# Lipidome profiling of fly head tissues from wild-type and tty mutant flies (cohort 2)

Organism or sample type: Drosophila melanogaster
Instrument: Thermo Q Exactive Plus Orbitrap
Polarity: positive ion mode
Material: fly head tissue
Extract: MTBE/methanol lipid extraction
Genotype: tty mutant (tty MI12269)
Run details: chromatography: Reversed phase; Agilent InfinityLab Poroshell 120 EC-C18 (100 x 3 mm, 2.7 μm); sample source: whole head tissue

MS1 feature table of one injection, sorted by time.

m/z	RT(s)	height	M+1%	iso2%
984.894	991	5.7e5	62	-
905.755	991	5.2e5	-	-
712.644	991	2.4e5	-	-
747.721	991	2.1e5	-	-
779.694	991	1.8e5	-	-
744.553	991	1.5e5	-	-
865.724	991	1.3e5	-	-
806.759	991	2.4e5	-	-
928.831	991	1.7e5	-	-
961.743	991	1.6e5	-	-
642.478	991	1.5e5	-	-
775.753	991	1.4e5	-	-
501.408	991	1.3e5	-	-
970.878	992	7.6e5	69	-
869.698	992	5.0e5	-	-
895.713	992	2.9e5	-	-
906.759	992	2.8e5	-	-
812.760	992	2.2e5	-	-
939.749	992	1.5e5	-	-
713.647	992	1.4e5	-	-
957.866	992	1.3e5	-	-
867.739	993	1.0e6	69	-
752.675	993	1.9e5	-	-
512.415	993	1.4e5	-	-
790.690	994	5.1e5	-	-
458.420	994	4.8e5	33	-
896.852	994	2.2e5	-	-
621.559	994	1.6e5	-	-
751.560	994	1.4e5	-	-
710.628	994	2.1e5	-	-
817.710	994	1.7e5	-	-
638.586	994	1.5e5	-	-
718.537	994	1.4e5	-	-
826.777	995	9.9e5	24	-
740.676	995	4.0e5	59	-
768.696	995	2.0e5	-	-
910.869	995	2.0e5	-	-
816.707	995	1.9e5	-	-
893.754	995	1.8e5	-	-
650.586	996	6.8e5	42	-
664.602	996	5.4e5	47	-
871.713	996	4.9e5	-	-
381.342	996	1.4e5	-	-
308.279	996	1.3e5	-	-
949.646	996	2.7e5	-	-
647.575	996	1.7e5	-	-
832.775	997	1.5e5	-	-
880.793	997	1.5e5	-	-
374.326	997	1.4e5	-	-
937.887	997	1.2e6	21	-
551.503	997	3.8e5	-	-
858.750	997	3.3e5	-	-
937.744	997	2.8e5	-	-
872.716	997	2.5e5	-	-
915.750	997	1.4e5	-	-
466.373	998	1.3e5	-	-
976.810	998	1.7e5	-	-
578.522	999	7.1e5	28	-
486.355	999	2.5e5	-	-
604.537	999	2.2e5	-	-
678.608	999	1.8e5	-	-
594.943	999	1.6e5	-	-
975.805	999	1.4e5	-	-
394.352	999	1.4e5	-	-
833.779	999	1.4e5	-	-
916.751	999	1.3e5	-	-
552.506	1000	1.7e5	-	-
752.674	1000	1.6e5	-	-
603.534	1001	3.5e5	-	-
914.817	1001	3.2e5	-	-
924.875	1001	2.3e5	-	-
450.276	1001	1.7e5	-	-
716.522	1001	1.5e5	-	-
473.439	1001	1.3e5	-	-
833.759	1001	3.1e5	-	-
677.605	1002	6.9e5	-	-
510.400	1002	1.4e5	-	-
941.763	1002	2.8e5	-	-
906.810	1002	2.1e5	64	-
378.323	1002	2.0e5	-	-
817.711	1002	1.6e5	-	-
816.706	1002	1.6e5	-	-
915.819	1003	2.3e5	-	-
859.775	1003	1.9e5	-	-
859.754	1003	1.7e5	-	-
377.320	1004	5.1e5	-	-
938.745	1004	1.9e5	-	-
326.253	1004	1.4e5	-	-
972.894	1005	8.7e5	60	-
839.788	1005	6.0e5	-	-
868.814	1005	2.0e5	-	-
536.957	1005	1.5e5	-	-
635.575	1005	1.5e5	-	-
986.909	1005	6.0e5	62	23
492.404	1005	2.2e5	-	-
942.766	1005	2.2e5	-	-
758.568	1005	1.6e5	-	-
548.467	1005	1.6e5	-	-
526.431	1005	1.3e5	-	-
744.553	1006	1.6e5	-	-
554.426	1007	1.7e5	-	-
681.557	1007	1.4e5	-	-
963.757	1008	3.4e5	62	-
867.810	1008	8.6e5	-	-
796.728	1008	8.0e5	-	-
845.741	1008	3.1e5	-	-
775.753	1008	2.1e5	-	-
380.279	1008	1.9e5	-	-
768.697	1008	1.8e5	-	-
840.791	1008	1.5e5	-	-
907.771	1009	5.5e5	-	-
897.729	1009	5.4e5	52	-
506.420	1009	4.0e5	-	-
928.831	1010	3.8e5	70	-
869.756	1011	1.3e6	63	22
808.774	1011	3.7e5	-	-
652.602	1011	2.6e5	-	-
834.790	1012	9.7e5	-	-
895.770	1012	6.0e5	70	-
908.774	1012	4.4e5	-	-
478.389	1012	2.4e5	-	-
752.675	1012	1.4e5	-	-
360.180	1013	2.9e5	-	-
771.646	1013	2.0e5	-	-
916.831	1014	8.1e5	-	-
835.793	1014	4.7e5	-	-
797.662	1014	2.6e5	-	-
809.777	1014	2.2e5	-	-
824.760	1016	1.3e6	-	-
650.594	1016	7.6e5	-	-
799.678	1016	4.9e5	-	-
854.807	1016	4.4e5	-	-
826.697	1016	4.0e5	-	-
823.678	1016	1.7e5	-	-
798.665	1016	1.4e5	-	-
917.835	1016	5.3e5	-	-
853.804	1017	1.3e6	-	-
860.805	1017	8.4e5	62	16
651.598	1017	2.1e5	-	-
364.233	1018	4.0e5	-	-
685.578	1018	3.5e5	-	-
402.227	1018	3.2e5	-	-
681.626	1018	2.5e5	-	-
507.424	1018	1.7e5	-	-
416.242	1018	1.7e5	-	-
978.680	1018	1.3e5	-	-
396.370	1018	1.3e5	-	-
430.258	1019	8.9e5	-	-
964.916	1019	4.9e5	23	-
520.435	1019	3.0e5	-	-
882.828	1019	2.8e5	-	-
865.761	1019	1.7e5	-	-
965.775	1019	1.5e5	59	-
977.677	1020	2.0e5	-	-
309.257	1021	3.2e5	-	-
900.749	1021	2.6e5	-	-
707.652	1021	2.3e5	-	-
886.782	1021	2.0e5	27	-
382.345	1021	1.6e5	-	-
909.786	1022	1.0e6	66	20
974.910	1022	6.9e5	67	-
899.745	1022	3.8e5	-	-
988.925	1022	3.8e5	-	-
886.821	1022	3.7e5	-	-
692.633	1022	3.6e5	-	-
431.262	1022	2.6e5	-	-
730.574	1022	1.8e5	53	-
942.847	1022	1.4e5	-	-
690.617	1022	1.3e5	-	-
765.576	1023	2.7e5	47	-
699.547	1023	1.3e5	51	-
706.649	1024	3.9e5	-	-
989.929	1024	2.4e5	-	-
693.636	1024	2.1e5	-	-
534.451	1024	1.8e5	-	-
887.824	1025	2.3e5	-	-
930.847	1025	1.2e6	-	-
384.370	1026	1.7e5	-	-
931.850	1027	8.0e5	-	-
800.681	1027	3.3e5	-	-
880.743	1027	1.9e5	-	-
935.803	1027	1.7e5	-	-
304.248	1029	4.3e5	-	-
829.715	1029	1.7e5	-	-
383.366	1030	5.5e5	-	-
851.709	1030	3.3e5	-	-
895.841	1030	2.1e5	-	-
897.787	1030	4.9e5	71	25
309.203	1030	1.4e5	-	-
663.453	1030	1.4e5	-	-
853.725	1032	1.0e6	58	-
827.709	1032	8.5e5	63	-
825.693	1032	6.9e5	-	-
836.805	1032	4.9e5	61	18
956.863	1032	2.5e5	67	-
708.665	1032	2.5e5	-	-
701.562	1032	1.5e5	-	-
923.802	1032	1.5e5	71	-
852.712	1033	2.1e5	-	-
709.668	1033	1.5e5	-	-
869.699	1033	1.4e5	-	-
315.122	1034	2.2e5	-	-
668.634	1034	2.1e5	49	-
864.828	1034	1.8e5	-	-
343.154	1034	4.0e5	-	-
862.821	1035	1.1e6	-	-
338.341	1035	1.6e5	-	-
863.824	1036	7.1e5	-	-
867.776	1036	2.1e5	69	-
397.382	1037	9.5e5	30	7
419.315	1037	4.7e5	-	-
371.315	1037	4.8e5	-	-
944.863	1038	4.1e5	74	-
881.835	1038	3.4e5	-	-
888.836	1038	7.7e5	-	-
704.711	1038	4.9e5	-	-
893.792	1038	1.9e5	-	-
386.377	1038	1.7e5	-	-
482.404	1038	1.4e5	-	-
388.342	1039	1.6e5	-	-
703.708	1040	1.0e6	-	-
889.840	1040	5.2e5	32	-
444.274	1040	4.8e5	-	-
434.311	1040	3.0e5	-	-
697.609	1040	2.4e5	-	-
332.149	1040	2.2e5	26	-
313.288	1040	2.1e5	-	-
750.558	1040	1.9e5	51	-
991.944	1040	1.9e5	-	-
420.318	1040	1.6e5	-	-
705.715	1040	1.5e5	-	-
740.641	1040	1.4e5	-	-
521.439	1040	1.4e5	-	-
1026.994	1041	3.0e5	82	-
658.650	1041	1.9e5	-	-
800.698	1041	1.6e5	-	-
392.287	1041	1.5e5	-	-
976.925	1042	4.9e5	-	-
696.606	1042	3.8e5	-	-
696.655	1042	2.5e5	-	-
397.374	1042	1.6e5	-	-
762.635	1042	1.4e5	47	-
695.652	1043	1.0e6	-	-
912.806	1043	4.5e5	-	-
372.360	1043	3.1e5	-	-
990.941	1043	2.7e5	-	-
1002.941	1043	1.9e5	-	-
447.347	1044	1.6e5	-	-
977.929	1044	3.1e5	45	-
911.802	1045	6.5e5	-	-
699.604	1045	3.9e5	51	17
366.264	1045	3.0e5	-	-
548.503	1045	1.7e5	-	-
432.332	1045	1.4e5	-	-
937.818	1046	3.6e5	68	-
913.809	1046	1.6e5	-	-
958.879	1047	6.6e5	-	-
959.882	1048	4.5e5	-	-
430.888	1051	1.8e5	-	-
984.894	1051	1.7e5	83	30
963.834	1051	1.4e5	-	-
710.680	1052	1.6e5	-	-
688.608	1053	6.1e5	28	8
665.623	1054	3.3e5	44	-
687.604	1055	1.3e6	-	-
864.836	1058	2.4e5	60	-
972.894	1059	1.3e5	62	28
702.623	1061	8.7e5	-	-
890.852	1061	3.4e5	76	19
895.808	1061	1.4e5	-	-
717.594	1062	2.0e5	-	-
703.627	1062	2.6e5	-	-
724.696	1062	2.5e5	57	16
391.284	1065	4.6e5	-	-
916.868	1065	1.6e5	-	-
940.838	1067	2.1e5	33	-
934.879	1067	1.1e6	63	23
966.853	1069	1.8e5	-	-
960.895	1070	8.5e5	69	-
939.834	1070	2.9e5	-	-
965.850	1070	2.1e5	-	-
986.911	1072	3.1e5	70	-
948.895	1081	1.3e5	-	-
1195.124	1094	6.9e5	87	36
962.911	1094	1.8e5	75	30
988.926	1096	2.0e5	69	-
1014.942	1098	1.3e5	-	-
393.297	1118	1.5e5	-	-
389.015	1124	5.0e5	-	-
307.012	1140	4.1e5	-	-
390.016	1140	1.4e5	-	-
449.024	1144	1.4e5	-	-
325.023	1145	4.0e5	-	-
391.013	1152	1.4e5	-	-
347.122	1156	4.8e5	-	-
317.093	1156	1.4e5	-	-
346.125	1157	4.8e5	-	-
367.070	1158	5.5e5	-	-
432.885	1160	1.4e5	-	-
369.067	1161	1.6e5	-	-
802.837	1176	1.5e5	58	-
406.280	1183	3.0e5	-	-
368.070	1196	1.4e5	-	-
381.297	1244	1.4e5	-	-
508.925	1281	1.3e5	-	-
568.983	1290	1.8e5	-	-
399.178	1329	3.7e5	-	-
365.136	1332	4.0e5	-	-
337.104	1332	3.9e5	-	-
515.008	1333	2.9e5	13	-
351.001	1333	1.0e6	10	-
433.004	1334	6.3e5	-	-
663.290	1334	1.8e5	39	-
493.013	1335	4.2e5	-	-
364.973	1335	2.6e5	-	-
446.976	1335	1.4e5	15	55
366.975	1335	1.3e5	-	-
411.010	1335	8.8e5	17	14
575.016	1335	1.6e5	27	13
590.993	1336	3.6e5	18	-
672.996	1336	1.5e5	20	-
508.990	1337	9.8e5	15	4
471.018	1337	2.4e5	35	-
442.961	1337	2.3e5	-	-
440.959	1337	1.5e5	-	-
524.964	1337	1.4e5	-	-
568.999	1337	5.6e5	25	-
651.002	1337	2.6e5	23	13
748.982	1337	1.5e5	-	-
390.016	1337	1.3e5	-	-
360.958	1339	6.0e5	11	10
666.979	1339	4.1e5	-	-
391.012	1339	1.3e5	-	-
584.976	1340	1.1e6	16	-
389.015	1340	4.6e5	-	-
788.543	1340	3.4e5	-	-
406.990	1341	3.9e5	-	-
488.993	1341	2.2e5	16	-
784.512	1341	1.3e5	-	-
726.987	1342	2.6e5	32	16
786.527	1342	2.3e5	51	-
742.965	1342	3.2e5	23	-
629.007	1342	1.5e5	39	-
600.950	1342	1.3e5	-	-
644.984	1343	6.3e5	31	-
547.004	1343	3.1e5	-	-
802.973	1343	2.6e5	44	20
562.982	1344	1.3e6	27	4
789.546	1344	1.9e5	-	-
453.983	1344	1.8e5	-	-
532.977	1345	1.6e5	-	-
383.047	1346	6.5e5	-	-
325.023	1346	2.8e5	-	-
818.951	1346	2.5e5	-	-
521.980	1347	1.3e5	-	-
465.001	1347	5.3e5	-	-
346.124	1347	2.4e5	-	-
564.978	1347	1.9e5	-	-
704.993	1347	1.4e5	-	-
466.998	1348	1.5e5	20	-
878.959	1348	1.5e5	-	-
737.951	1348	1.7e5	-	-
540.987	1349	3.7e5	-	-
622.990	1349	2.6e5	42	34
608.963	1349	2.3e5	25	-
399.025	1349	6.7e5	-	-
466.002	1349	1.8e5	-	-
481.981	1350	4.9e5	-	-
488.967	1350	3.8e5	-	-
307.012	1350	3.8e5	28	-
341.000	1350	9.3e5	12	16
720.970	1350	5.4e5	41	18
482.976	1350	3.3e5	-	-
382.998	1350	3.0e5	-	-
443.055	1350	2.2e5	36	-
362.103	1350	2.2e5	-	-
345.124	1351	1.1e6	-	-
303.042	1351	7.4e5	-	-
347.121	1351	3.0e5	-	-
491.976	1351	3.0e5	22	-
363.099	1351	2.9e5	-	-
558.961	1351	1.9e5	-	-
451.476	1351	1.7e5	42	-
401.009	1351	1.6e5	-	-
461.030	1351	1.6e5	-	-
340.963	1351	2.0e5	-	-
342.960	1352	5.8e5	-	-
409.973	1352	1.8e5	-	-
646.956	1352	1.5e5	-	-
333.070	1352	1.9e5	-	-
698.976	1352	1.5e5	-	-
416.986	1353	6.7e5	16	18
714.953	1353	4.6e5	29	14
450.974	1353	4.0e5	-	-
500.949	1353	3.0e5	-	-
498.952	1353	1.8e5	-	-
556.965	1353	1.3e6	-	-
638.967	1353	1.0e6	30	-
459.033	1353	9.3e5	-	-
499.964	1353	5.6e5	-	-
